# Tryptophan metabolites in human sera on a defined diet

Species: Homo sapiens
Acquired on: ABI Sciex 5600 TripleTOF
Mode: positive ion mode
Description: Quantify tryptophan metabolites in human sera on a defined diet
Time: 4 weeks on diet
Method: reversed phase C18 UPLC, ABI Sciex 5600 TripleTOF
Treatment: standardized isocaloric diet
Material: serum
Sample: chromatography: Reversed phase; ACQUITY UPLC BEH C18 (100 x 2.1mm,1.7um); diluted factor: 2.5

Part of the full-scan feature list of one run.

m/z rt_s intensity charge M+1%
125.072 370 5.4e2 - -
183.121 370 3.6e2 - -
126.972 370 3.0e2 - -
187.244 370 3.0e2 - -
220.203 370 2.0e2 - -
279.192 370 1.9e2 - -
253.207 370 1.9e2 - -
254.163 370 1.7e2 - -
172.995 370 1.5e2 - -
355.152 370 1.2e2 - -
97.073 370 1.1e2 - -
191.955 370 9.2e1 - -
235.122 370 8.8e1 - -
136.125 370 8.0e1 - -
100.941 370 8.0e1 - -
143.121 370 7.7e1 - -
176.991 370 7.3e1 - -
170.098 370 7.0e1 - -
168.116 370 5.5e1 - -
187.079 373 2.1e2 - -
154.982 373 7.9e1 - -
152.085 373 7.7e1 - -
146.946 373 6.4e1 - -
137.999 373 6.4e1 - -
163.956 373 4.9e1 - -
223.932 373 4.2e1 - -
70.070 373 3.2e1 - -
281.228 375 2.9e2 - -
171.118 375 2.7e2 - -
149.106 375 2.7e2 - -
139.089 375 2.3e2 - -
193.104 375 2.0e2 - -
144.115 375 1.8e2 - -
125.107 375 1.5e2 - -
209.103 375 1.5e2 - -
141.105 375 1.5e2 - -
125.997 375 1.4e2 - -
234.114 375 1.4e2 - -
100.084 375 1.4e2 - -
332.196 375 1.3e2 - -
243.911 375 1.1e2 - -
218.890 375 1.1e2 - -
163.091 375 1.1e2 - -
91.512 375 1.0e2 - -
186.004 375 7.1e1 - -
129.982 375 6.0e1 - -
310.212 377 2.6e2 - -
121.076 377 5.7e1 - -
153.038 382 5.8e2 - -
175.052 382 3.6e2 - -
193.141 382 1.9e2 - -
327.114 382 1.4e2 - -
81.944 384 4.0e1 - -
206.103 387 7.1e2 - -
179.125 387 3.0e2 - -
215.149 387 2.4e2 - -
151.126 387 2.4e2 - -
161.111 387 1.1e2 - -
95.057 387 5.8e1 - -
75.951 387 5.1e1 - -
239.115 389 3.9e2 - -
116.982 389 1.4e2 - -
133.942 389 1.0e2 - -
134.083 389 8.5e1 - -
118.951 389 7.7e1 - -
202.128 389 7.5e1 - -
153.106 391 1.8e2 - -
135.129 391 1.4e2 - -
213.138 391 8.8e1 - -
171.014 393 2.6e2 - -
87.051 393 2.2e2 - -
124.049 393 1.4e2 - -
319.168 393 1.2e2 - -
132.016 393 7.5e1 - -
227.153 396 2.3e2 - -
301.178 396 1.6e2 - -
251.152 396 1.0e2 - -
184.905 396 4.1e1 - -
119.967 396 4.1e1 - -
236.194 398 4.6e2 - -
166.103 398 2.2e2 - -
130.098 398 1.9e2 - -
149.073 398 1.6e2 - -
171.095 398 1.3e2 - -
218.131 398 1.1e2 - -
115.951 398 9.7e1 - -
170.137 398 9.1e1 - -
151.937 398 7.1e1 - -
138.000 400 5.7e1 - -
124.976 403 7.3e2 - -
109.110 403 6.8e2 - -
186.975 403 5.9e2 - -
122.107 403 5.6e2 - -
241.170 403 5.1e2 - -
100.965 403 3.5e2 - -
151.090 403 3.2e2 - -
371.358 403 3.2e2 - -
341.134 403 3.0e2 - -
313.179 403 2.9e2 - -
159.979 403 2.7e2 - -
371.145 403 2.7e2 - -
225.136 403 2.5e2 - -
262.887 403 2.2e2 - -
113.070 403 2.2e2 - -
251.118 403 2.1e2 - -
209.138 403 1.9e2 - -
191.955 403 1.7e2 - -
122.974 403 1.7e2 - -
108.053 403 1.6e2 - -
172.115 403 1.5e2 - -
131.980 403 1.3e2 - -
258.915 403 1.2e2 - -
355.147 403 1.2e2 - -
215.048 403 1.2e2 - -
168.121 403 1.1e2 - -
253.208 403 1.1e2 - -
138.072 403 1.1e2 - -
177.075 403 1.0e2 - -
243.045 403 9.9e1 - -
103.965 403 9.7e1 - -
186.131 403 8.6e1 - -
223.159 403 8.2e1 - -
111.973 403 7.9e1 - -
257.276 403 7.6e1 - -
84.952 403 6.9e1 - -
133.040 403 6.8e1 - -
141.997 403 6.1e1 - -
195.097 403 5.5e1 - -
223.089 403 5.3e1 - -
347.244 405 6.0e2 - -
146.074 405 4.1e2 - -
128.963 405 3.6e2 - -
391.331 405 3.3e2 - -
55.011 405 2.7e2 - -
137.073 405 2.7e2 - -
55.937 405 2.4e2 - -
56.968 405 1.7e2 - -
158.096 405 1.1e2 - -
355.115 405 9.4e1 - -
111.053 405 9.1e1 - -
370.327 405 8.3e1 - -
211.121 405 8.1e1 - -
136.074 407 6.2e2 - -
113.973 407 6.1e2 - -
335.165 407 5.6e2 1 31
260.062 407 5.4e2 - -
203.074 407 4.4e2 - -
151.042 407 4.2e2 - -
208.153 407 4.1e2 - -
114.981 407 3.9e2 - -
325.260 407 3.8e2 - -
158.133 407 3.4e2 - -
219.198 407 3.1e2 - -
265.133 407 3.0e2 - -
140.083 407 2.8e2 - -
169.140 407 2.5e2 - -
239.154 407 2.2e2 - -
209.103 407 2.2e2 - -
369.395 407 2.1e2 - -
171.163 407 2.1e2 - -
138.991 407 1.8e2 - -
140.002 407 1.6e2 - -
182.098 407 1.5e2 - -
99.956 407 1.5e2 - -
83.056 407 1.4e2 - -
154.101 407 1.4e2 - -
147.127 407 1.4e2 - -
225.282 407 1.3e2 - -
191.127 407 1.3e2 - -
132.114 407 1.3e2 - -
110.018 407 1.2e2 - -
181.103 407 1.2e2 - -
351.344 407 1.2e2 - -
208.117 407 1.1e2 - -
158.169 407 9.4e1 - -
142.137 407 8.9e1 - -
201.097 407 8.8e1 - -
178.141 407 6.6e1 - -
88.083 407 5.8e1 - -
155.121 410 7.0e2 - -
271.184 410 1.1e2 - -
197.136 410 8.6e1 - -
85.001 410 5.6e1 - -
108.970 410 4.6e1 - -
139.124 412 7.6e2 - -
121.113 412 6.1e2 - -
97.974 412 3.5e2 - -
137.109 412 3.3e2 - -
167.123 412 3.2e2 - -
175.993 412 2.4e2 - -
218.952 412 2.0e2 - -
90.514 412 2.0e2 - -
119.097 412 2.0e2 - -
143.048 412 1.9e2 - -
93.077 412 1.7e2 - -
107.960 412 1.7e2 - -
141.083 412 1.6e2 - -
94.073 412 1.6e2 - -
303.918 412 1.5e2 - -
132.975 412 1.4e2 - -
